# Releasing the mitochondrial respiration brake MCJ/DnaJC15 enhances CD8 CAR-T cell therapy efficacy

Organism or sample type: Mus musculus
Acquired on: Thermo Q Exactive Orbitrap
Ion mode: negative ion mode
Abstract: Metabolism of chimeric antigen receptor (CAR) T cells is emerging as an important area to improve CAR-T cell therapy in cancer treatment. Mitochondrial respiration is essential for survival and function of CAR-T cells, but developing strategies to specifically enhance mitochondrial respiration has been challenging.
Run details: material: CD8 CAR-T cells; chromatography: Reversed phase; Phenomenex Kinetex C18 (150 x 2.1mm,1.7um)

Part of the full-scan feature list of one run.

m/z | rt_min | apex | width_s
114.934 | 2.64 | 2.1e6 | 4
71.014 | 2.65 | 1.8e6 | 2
534.409 | 2.66 | 1.5e6 | 58
116.927 | 2.67 | 7.9e5 | 2
117.929 | 2.69 | 4.3e6 | 2
227.202 | 2.72 | 2.4e6 | 1
134.895 | 2.72 | 2.2e6 | 1
114.934 | 2.72 | 2.0e6 | 3
71.014 | 2.72 | 1.9e6 | 5
145.963 | 2.72 | 1.9e6 | 8
112.986 | 2.72 | 7.0e5 | 14
557.497 | 2.74 | 3.3e6 | 3
227.202 | 2.75 | 6.5e6 | 3
158.939 | 2.76 | 2.2e6 | 25
114.934 | 2.78 | 2.0e6 | 3
116.929 | 2.79 | 4.1e7 | 4
71.014 | 2.80 | 1.6e6 | 2
253.217 | 2.81 | 2.6e6 | 4
583.513 | 2.81 | 9.9e5 | 4
71.014 | 2.82 | 1.6e6 | 8
114.934 | 2.83 | 2.2e6 | 3
145.963 | 2.83 | 1.7e6 | 1
116.929 | 2.84 | 4.4e7 | 3
145.963 | 2.85 | 1.9e6 | 3
116.929 | 2.87 | 4.7e7 | 3
117.929 | 2.87 | 5.4e6 | 12
158.939 | 2.87 | 2.5e6 | 6
389.293 | 2.87 | 6.3e5 | 5
145.963 | 2.93 | 2.0e6 | 5
365.265 | 2.94 | 1.6e7 | 84
241.217 | 2.94 | 3.1e6 | 3
325.184 | 2.94 | 1.8e6 | 78
571.513 | 2.94 | 1.4e6 | 3
297.153 | 2.94 | 9.1e5 | 78
368.266 | 2.96 | 1.1e6 | 81
116.929 | 2.96 | 4.7e7 | 7
114.934 | 2.96 | 2.4e6 | 2
145.963 | 2.96 | 1.9e6 | 3
71.014 | 2.97 | 1.4e6 | 4
117.929 | 2.99 | 5.8e6 | 2
71.014 | 3.00 | 1.4e6 | 1
118.927 | 3.00 | 1.5e6 | 9
112.986 | 3.01 | 6.2e5 | 10
145.963 | 3.01 | 1.9e6 | 2
71.014 | 3.05 | 1.3e6 | 3
117.929 | 3.05 | 5.6e6 | 5
158.939 | 3.05 | 3.6e6 | 12
118.927 | 3.05 | 1.5e6 | 3
118.927 | 3.07 | 1.4e6 | 1
145.963 | 3.08 | 1.9e6 | 4
71.014 | 3.08 | 1.2e6 | 1
135.895 | 3.09 | 6.2e5 | 4
116.929 | 3.10 | 5.1e7 | 4
136.892 | 3.10 | 1.8e6 | 12
145.963 | 3.10 | 1.6e6 | 2
71.014 | 3.10 | 1.4e6 | 6
145.963 | 3.12 | 1.9e6 | 1
145.963 | 3.14 | 1.9e6 | 4
509.362 | 3.15 | 8.0e6 | 78
572.482 | 3.15 | 1.3e6 | 16
729.626 | 3.15 | 9.7e5 | 4
135.895 | 3.15 | 7.9e5 | 4
255.233 | 3.15 | 3.8e7 | 4
585.528 | 3.15 | 9.0e6 | 4
117.929 | 3.16 | 6.0e6 | 2
116.929 | 3.17 | 5.9e7 | 3
134.895 | 3.17 | 7.7e6 | 23
136.892 | 3.17 | 2.4e6 | 4
112.986 | 3.17 | 7.0e5 | 2
161.914 | 3.17 | 6.5e5 | 16
202.079 | 3.18 | 1.9e6 | 95
417.341 | 3.18 | 1.1e6 | 9
511.359 | 3.18 | 2.9e6 | 78
71.014 | 3.18 | 1.3e6 | 4
136.892 | 3.19 | 2.2e6 | 6
281.249 | 3.20 | 2.1e6 | 4
118.927 | 3.21 | 1.7e6 | 3
116.929 | 3.22 | 5.2e7 | 4
117.929 | 3.22 | 6.0e6 | 2
118.927 | 3.25 | 1.4e6 | 1
135.895 | 3.26 | 6.5e5 | 2
117.929 | 3.26 | 6.3e6 | 2
116.929 | 3.28 | 5.4e7 | 2
71.014 | 3.28 | 1.2e6 | 18
116.929 | 3.31 | 4.7e7 | 1
117.929 | 3.32 | 6.7e6 | 1
136.892 | 3.32 | 2.0e6 | 2
161.914 | 3.32 | 6.4e5 | 9
116.929 | 3.32 | 5.6e7 | 1
114.934 | 3.32 | 3.1e6 | 27
145.963 | 3.34 | 1.8e6 | 2
136.892 | 3.36 | 2.0e6 | 6
116.929 | 3.36 | 5.3e7 | 4
135.895 | 3.36 | 7.6e5 | 5
145.963 | 3.37 | 1.8e6 | 2
159.939 | 3.37 | 6.9e5 | 33
117.929 | 3.38 | 6.0e6 | 2
117.929 | 3.41 | 6.5e6 | 1
145.963 | 3.42 | 1.9e6 | 3
145.963 | 3.43 | 1.8e6 | 3
161.914 | 3.47 | 6.3e5 | 6
135.895 | 3.50 | 7.6e5 | 8
598.497 | 3.50 | 6.9e5 | 21
116.929 | 3.50 | 5.7e7 | 8
117.929 | 3.50 | 6.5e6 | 4
136.892 | 3.50 | 2.1e6 | 14
216.854 | 3.50 | 1.6e6 | 28
116.929 | 3.53 | 5.4e7 | 3
114.934 | 3.53 | 2.9e6 | 3
158.939 | 3.54 | 5.2e6 | 39
399.948 | 3.54 | 6.5e5 | 23
145.963 | 3.54 | 1.9e6 | 3
118.927 | 3.55 | 1.7e6 | 17
116.929 | 3.56 | 5.5e7 | 2
145.963 | 3.58 | 1.9e6 | 2
71.014 | 3.58 | 1.0e6 | 1
116.929 | 3.60 | 5.1e7 | 5
343.171 | 3.61 | 1.5e6 | 28
145.963 | 3.62 | 1.8e6 | 2
118.927 | 3.63 | 1.5e6 | 9
341.174 | 3.63 | 3.6e6 | 32
117.929 | 3.64 | 5.4e6 | 2
116.929 | 3.68 | 4.7e7 | 5
117.929 | 3.68 | 5.1e6 | 5
71.014 | 3.69 | 1.2e6 | 5
221.121 | 3.70 | 1.8e6 | 11
365.219 | 3.71 | 2.8e6 | 8
533.406 | 3.72 | 4.2e6 | 8
305.197 | 3.72 | 2.0e6 | 8
145.963 | 3.72 | 1.9e6 | 8
473.385 | 3.73 | 6.4e5 | 8
375.294 | 3.73 | 1.9e7 | 3
116.929 | 3.73 | 3.1e7 | 2
519.391 | 3.73 | 3.1e6 | 4
351.203 | 3.73 | 2.1e6 | 4
778.503 | 3.74 | 6.3e5 | 3
165.019 | 3.74 | 2.0e6 | 1
128.035 | 3.74 | 1.7e6 | 1
88.004 | 3.74 | 1.5e6 | 1
103.040 | 3.74 | 6.5e5 | 2
834.529 | 3.75 | 4.0e6 | 2
786.529 | 3.75 | 1.4e6 | 2
810.529 | 3.75 | 6.4e5 | 2
134.895 | 3.75 | 3.5e6 | 4
904.556 | 3.76 | 9.0e5 | 2
816.576 | 3.76 | 6.4e5 | 3
652.383 | 3.77 | 9.7e5 | 5
638.368 | 3.77 | 8.6e5 | 5
141.017 | 3.78 | 4.6e6 | 1
127.001 | 3.78 | 1.9e6 | 2
89.024 | 3.78 | 1.3e6 | 2
112.986 | 3.78 | 6.9e5 | 2
134.895 | 3.81 | 4.1e6 | 1
136.892 | 3.81 | 1.3e6 | 4
96.960 | 3.81 | 1.3e6 | 6
134.895 | 3.82 | 3.8e6 | 5
315.254 | 3.82 | 2.0e6 | 1
239.078 | 3.82 | 7.9e5 | 21
608.357 | 3.83 | 7.5e5 | 4
276.875 | 3.85 | 7.8e5 | 4
96.970 | 3.85 | 2.9e6 | 1
191.020 | 3.86 | 1.8e6 | 5
505.989 | 3.86 | 9.7e5 | 9
78.959 | 3.87 | 7.6e5 | 2
145.963 | 3.87 | 1.6e6 | 7
283.264 | 3.87 | 5.6e6 | 8
96.970 | 3.87 | 4.1e6 | 1
116.929 | 3.88 | 3.5e6 | 3
96.970 | 3.89 | 4.5e6 | 4
196.895 | 3.89 | 3.1e6 | 3
78.959 | 3.89 | 8.9e5 | 2
145.963 | 3.91 | 1.6e6 | 5
216.854 | 3.93 | 9.1e5 | 5
96.970 | 3.94 | 4.0e6 | 1
116.929 | 3.94 | 3.8e6 | 4
78.959 | 3.95 | 7.4e5 | 2
96.970 | 3.95 | 3.6e6 | 1
96.970 | 3.97 | 3.3e6 | 1
194.906 | 3.97 | 2.2e6 | 26
216.854 | 3.97 | 1.3e6 | 2
145.963 | 3.99 | 1.5e6 | 1
216.854 | 3.99 | 1.4e6 | 1
179.014 | 4.00 | 1.7e6 | 16
116.929 | 4.00 | 4.1e6 | 2
294.831 | 4.00 | 1.0e6 | 8
116.929 | 4.05 | 4.1e6 | 3
141.017 | 4.07 | 9.3e5 | 7
116.929 | 4.08 | 3.8e6 | 1
141.017 | 4.09 | 1.1e6 | 1
96.970 | 4.11 | 1.8e6 | 6
145.963 | 4.11 | 1.5e6 | 1
141.017 | 4.12 | 1.9e6 | 2
145.963 | 4.13 | 1.5e6 | 4
116.929 | 4.14 | 3.3e6 | 2
141.017 | 4.15 | 2.5e6 | 2
127.001 | 4.15 | 1.1e6 | 12
116.929 | 4.17 | 3.1e6 | 5
96.970 | 4.20 | 1.4e6 | 7
145.963 | 4.22 | 1.4e6 | 3
145.963 | 4.25 | 1.4e6 | 2
